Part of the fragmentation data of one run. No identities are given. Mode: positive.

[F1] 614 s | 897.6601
strong (>30%): 576.504 575.501 880.742 624.504 578.519 600.504
medium (5-30%): 577.516 623.501 598.488 599.501 313.274 287.237 597.485 626.520 602.518 862.730 269.226 337.274

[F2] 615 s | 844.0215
strong (>30%): 544.535 826.825 827.714 546.554 523.463 250.263 547.456
medium (5-30%): 826.780 544.571 809.685 184.077 599.507 598.586 572.562 599.477 575.509 573.496 601.530

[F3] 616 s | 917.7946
strong (>30%): 917.801
medium (5-30%): 606.550 605.546 900.769
weak (<5%): 604.540 88.078 856.753 603.534 602.525 600.497 601.517 59.063 616.496

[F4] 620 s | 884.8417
strong (>30%): 866.826 563.502 867.742
medium (5-30%): 611.503 599.499 604.602 587.502 565.519 575.503 586.591 585.486 264.271 602.588 537.486 551.503 589.516 597.485 561.493

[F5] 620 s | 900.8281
strong (>30%): 601.510 603.524 883.762 602.520 600.504 605.539 604.537 599.500
medium (5-30%): 627.525 577.510 576.505 626.519 865.750 575.501 897.896 598.489 578.521 625.513

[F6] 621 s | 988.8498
strong (>30%): 903.733
medium (5-30%): 906.757 928.739 930.747 929.705 827.722

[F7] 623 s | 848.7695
strong (>30%): 549.482 575.498 577.513 603.529 848.761 551.500
medium (5-30%): 831.740 551.022 265.253 846.047

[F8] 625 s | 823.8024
strong (>30%): 550.489 524.474 578.520 549.486 523.471
medium (5-30%): 577.517 552.505 551.503 522.458 606.552 521.453

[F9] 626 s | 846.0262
strong (>30%): 827.697 575.498 549.481 600.502 548.468 828.808 547.457 547.479 573.498 548.563 546.559
medium (5-30%): 828.742 601.527 787.591 601.507 548.484 572.479 549.508

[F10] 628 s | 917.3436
strong (>30%): 612.881 613.888 917.338
medium (5-30%): 611.878 614.895
weak (<5%): 610.910 914.394

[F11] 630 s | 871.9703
strong (>30%): 572.578 574.593 369.353 574.489
medium (5-30%): 854.846 598.493 599.502 576.508 600.498 854.813 573.483 575.516 252.265 250.251 854.715 601.498 600.628 854.744

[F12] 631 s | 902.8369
strong (>30%): 603.523 602.519 605.537 604.534 885.777 601.512
medium (5-30%): 600.504 629.539 628.536 578.520 579.525 867.765 577.511 599.499 899.903 607.554 576.505 606.550

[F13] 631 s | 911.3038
strong (>30%): 911.308
medium (5-30%): 607.851 608.859 606.846 609.863 610.869 611.874 612.885
weak (<5%): 603.527 602.517 605.536 613.888 604.531 605.841 601.516

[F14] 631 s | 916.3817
strong (>30%): 611.877 612.884 613.890
medium (5-30%): 610.872 614.893

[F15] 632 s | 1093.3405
strong (>30%): 1093.331 195.036
medium (5-30%): 237.083 1027.843 1027.810 997.777
weak (<5%): 196.036 1057.934 116.969

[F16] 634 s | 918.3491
strong (>30%): 918.346 613.889
medium (5-30%): 614.894 612.882

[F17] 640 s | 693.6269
strong (>30%): 371.357 370.354 693.622 372.362
medium (5-30%): 369.349

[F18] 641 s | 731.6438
strong (>30%): 731.638
medium (5-30%): 59.063 184.074
weak (<5%): 672.582 714.472 409.370

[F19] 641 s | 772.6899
strong (>30%): 772.696 100.113
medium (5-30%): 184.072 343.191
weak (<5%): 344.200 369.349 755.532 770.239 370.360

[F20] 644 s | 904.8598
strong (>30%): 605.540 604.536 603.527 607.555 602.520 606.551
medium (5-30%): 887.790 601.516 631.558 630.551
weak (<5%): 575.499

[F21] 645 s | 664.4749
strong (>30%): 369.351
medium (5-30%): 608.396 629.544 552.330 367.332 496.261
weak (<5%): 495.279 195.034 175.158 496.286 495.257

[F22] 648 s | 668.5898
strong (>30%): 370.355 371.359 369.352

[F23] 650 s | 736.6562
strong (>30%): 736.652 88.077
medium (5-30%): 701.570 369.354 719.590
weak (<5%): 431.273 719.510 178.998 370.360 194.995 718.610 433.268 70.067 195.034 719.660 683.566 431.291 611.260

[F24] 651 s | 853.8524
strong (>30%): 580.537 552.507 579.534 551.503
medium (5-30%): 608.568

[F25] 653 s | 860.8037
strong (>30%): 860.796 563.538 587.535
medium (5-30%): 561.521 843.780 575.507 565.551 589.551 601.519 579.534 603.532
weak (<5%): 551.502 573.493 559.506 577.511

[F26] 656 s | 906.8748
strong (>30%): 607.558 605.543 606.553 604.537
medium (5-30%): 633.574 577.515 603.531 609.572 608.565 632.565 889.811

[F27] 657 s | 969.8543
strong (>30%): 969.849
weak (<5%): 669.580 648.493 674.609 672.597 647.498 648.518 649.982 195.039 671.550 671.609 287.260 259.239 952.837 648.611 647.523 647.476 952.792

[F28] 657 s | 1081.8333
strong (>30%): 1081.829 195.036
medium (5-30%): 370.352 369.351 371.365
weak (<5%): 986.755 369.370 1021.935 1021.993 116.966 1021.959

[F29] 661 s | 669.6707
strong (>30%): 370.355 369.352

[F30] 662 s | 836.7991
strong (>30%): 563.535 537.521 836.800
medium (5-30%): 819.775 577.517 565.552 591.569 551.501

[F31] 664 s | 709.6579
strong (>30%): 709.654 59.063
weak (<5%): 692.493 594.514 700.938 700.915 195.039 133.088 691.659 369.353 177.114 412.399 89.064

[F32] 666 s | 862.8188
strong (>30%): 589.550 563.537 565.552
medium (5-30%): 577.517 591.564 575.503 845.801 645.610 605.548 603.529 561.522
weak (<5%): 845.752

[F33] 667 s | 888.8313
strong (>30%): 589.548 591.567 871.800
medium (5-30%): 615.566 601.518 603.532 617.586 593.588 885.779 587.541 565.549 643.598
weak (<5%): 573.487

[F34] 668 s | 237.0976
strong (>30%): 116.969 195.037
medium (5-30%): 134.979 88.938 114.953

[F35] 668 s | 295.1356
strong (>30%): 195.036 237.083 116.969
medium (5-30%): 134.979
weak (<5%): 295.136

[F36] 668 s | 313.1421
strong (>30%): 149.023 91.056 205.088
medium (5-30%): 295.090 269.040 217.015 239.083 284.104 105.030 187.032 285.098 119.086 267.093
weak (<5%): 296.066 296.207

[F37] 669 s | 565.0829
strong (>30%): 371.055
medium (5-30%): 195.035 565.080 329.004
weak (<5%): 310.999

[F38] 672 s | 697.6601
strong (>30%): 59.062 582.551 580.538
medium (5-30%): 638.169 397.386 370.368 637.313 624.382 329.240 328.230 311.284 195.037

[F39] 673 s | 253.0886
strong (>30%): 195.037 116.968 59.063
medium (5-30%): 253.091 134.979

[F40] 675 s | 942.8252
strong (>30%): 643.600 645.615
medium (5-30%): 925.856 925.827 603.531 601.519 671.637
weak (<5%): 671.607 577.509 620.602

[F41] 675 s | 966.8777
strong (>30%): 966.874 607.566
medium (5-30%): 645.618 949.851 601.519 599.502 667.592
weak (<5%): 619.598 669.614 671.643 908.884 881.756 625.504 891.836

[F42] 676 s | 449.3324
strong (>30%): 59.063 195.036 386.365 116.967
medium (5-30%): 239.006 197.044 361.031 387.102 368.328 328.994 368.346 292.989 232.989 255.128

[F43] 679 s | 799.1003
strong (>30%): 411.046 217.019 605.072
medium (5-30%): 799.104

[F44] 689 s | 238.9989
strong (>30%): 239.000 116.969 197.041 163.075
medium (5-30%): 117.972 196.039 105.034 180.979 80.949 88.938 59.052 195.035
weak (<5%): 77.041 118.975 134.977 221.111 152.889 114.952

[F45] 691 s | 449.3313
strong (>30%): 59.063 195.035
medium (5-30%): 116.969 255.095 361.029 197.041 196.043 389.011 239.001 232.987 253.088 293.008 387.078 254.089 414.354 388.950 368.338 237.081

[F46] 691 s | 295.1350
strong (>30%): 195.036 237.084 116.969
medium (5-30%): 134.979

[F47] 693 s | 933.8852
strong (>30%): 933.882
medium (5-30%): 634.626 604.543
weak (<5%): 633.613 59.063 662.619 634.596 575.505 660.624 636.628 634.566 873.591 781.001 769.852 660.566 576.515 659.636 616.523

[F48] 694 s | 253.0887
strong (>30%): 195.036 116.968 59.063
medium (5-30%): 253.089 134.978

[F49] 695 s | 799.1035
strong (>30%): 411.046 217.018 605.073
medium (5-30%): 799.105
weak (<5%): 587.064

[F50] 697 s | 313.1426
strong (>30%): 149.023 91.055 205.085
medium (5-30%): 284.095 269.040 295.095 105.029 239.068 267.101 59.064 296.169 269.048 268.101 267.087
weak (<5%): 226.988 223.145 121.029

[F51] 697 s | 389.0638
strong (>30%): 195.036
medium (5-30%): 116.969 371.054 389.065
weak (<5%): 134.979

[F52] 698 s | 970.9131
strong (>30%): 970.903 673.648 671.628
medium (5-30%): 953.890 601.526 697.646
weak (<5%): 967.859 599.513 369.364

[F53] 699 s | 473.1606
strong (>30%): 237.083 195.036
medium (5-30%): 473.158 116.968 279.093

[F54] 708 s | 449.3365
strong (>30%): 449.343 59.063
medium (5-30%): 195.037 196.042 197.044 239.000 254.093
weak (<5%): 116.969 255.187 232.980 255.092 254.974 272.979 386.340 368.340 387.085 217.024 361.031

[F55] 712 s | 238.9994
strong (>30%): 239.000 197.041 116.969 163.075
medium (5-30%): 196.041 105.034 117.972 88.938 195.035 180.978 80.950 134.980 222.163
weak (<5%): 152.895 135.983 59.051 114.954 118.974

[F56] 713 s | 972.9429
strong (>30%): 673.643 675.661
medium (5-30%): 955.904 699.662 601.518 603.531 671.633

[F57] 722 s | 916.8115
strong (>30%): 916.811
medium (5-30%): 821.473 722.490
weak (<5%): 839.478 612.893 59.063 617.640 617.505 617.610 611.892 603.533 856.542 899.548 881.577 899.536 749.457 613.885 601.503

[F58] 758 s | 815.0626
strong (>30%): 603.027 621.039 797.058 427.013 815.065
medium (5-30%): 232.991 184.074 445.022
weak (<5%): 411.049 324.904

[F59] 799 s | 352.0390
strong (>30%): 232.982 293.005
medium (5-30%): 148.888 250.993 352.042 146.873 311.018 292.019 195.037 59.062 335.227
weak (<5%): 311.130 232.921 291.970

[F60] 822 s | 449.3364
strong (>30%): 59.063 195.036
medium (5-30%): 255.096 239.000 387.087 388.932 116.970 196.042 253.090 279.001 361.021 254.982 272.975 255.189 254.090 344.972 368.340 404.979

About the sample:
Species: Homo sapiens
Material: fasted plasma
Method: positive mode QTOF
Clinical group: healthy control
Dataset: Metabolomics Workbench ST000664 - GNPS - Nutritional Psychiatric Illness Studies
